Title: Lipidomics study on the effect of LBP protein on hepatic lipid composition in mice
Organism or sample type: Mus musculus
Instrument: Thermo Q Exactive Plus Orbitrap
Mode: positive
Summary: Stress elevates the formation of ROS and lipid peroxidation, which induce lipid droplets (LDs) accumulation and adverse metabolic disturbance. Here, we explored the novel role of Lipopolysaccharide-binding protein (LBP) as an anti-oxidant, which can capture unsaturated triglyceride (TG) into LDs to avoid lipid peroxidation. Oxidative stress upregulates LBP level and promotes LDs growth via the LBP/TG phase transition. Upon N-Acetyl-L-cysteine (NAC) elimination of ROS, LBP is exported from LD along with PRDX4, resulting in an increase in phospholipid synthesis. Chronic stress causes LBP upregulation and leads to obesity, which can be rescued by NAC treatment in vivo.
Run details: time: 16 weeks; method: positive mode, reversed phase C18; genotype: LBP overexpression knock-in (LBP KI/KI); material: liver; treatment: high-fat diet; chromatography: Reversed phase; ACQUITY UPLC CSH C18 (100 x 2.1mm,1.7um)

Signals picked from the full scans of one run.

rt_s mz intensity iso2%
1008 895.7157 4.9e6 -
1008 551.5052 4.4e6 -
1008 874.3345 4.2e6 -
1009 874.7890 4.3e9 20
1009 900.8041 8.3e8 25
1009 218.6939 5.2e7 -
1009 944.8672 4.9e7 25
1009 958.8838 4.1e7 28
1009 218.9446 3.2e7 -
1009 601.5218 3.1e7 22
1009 875.8690 2.5e7 -
1009 218.7007 2.5e7 -
1009 1731.5434 2.1e7 78
1009 218.9514 1.5e7 -
1009 857.7644 1.3e7 22
1009 930.8468 1.2e7 -
1009 225.1976 1.0e7 -
1009 301.5462 9.4e6 -
1009 875.9207 7.3e6 -
1009 225.4484 6.4e6 -
1009 915.8139 5.4e6 -
1009 1757.5544 5.3e6 77
1009 225.2047 5.2e6 -
1009 875.2585 4.8e6 -
1009 883.7757 3.2e6 -
1009 225.4553 3.1e6 -
1009 219.4468 2.7e6 -
1010 1736.4955 4.7e6 77
1011 900.7195 3.5e6 -
1012 970.8853 1.2e7 -
1013 905.7596 4.2e7 -
1013 984.9016 9.4e6 -
1013 977.8399 4.9e6 -
1013 913.8083 4.8e6 -
1013 921.7328 4.0e6 -
1013 1762.5135 3.7e6 -
1013 1788.5277 2.3e6 94
1013 938.8190 1.9e6 -
1013 957.8687 1.8e6 -
1014 950.8202 4.6e7 -
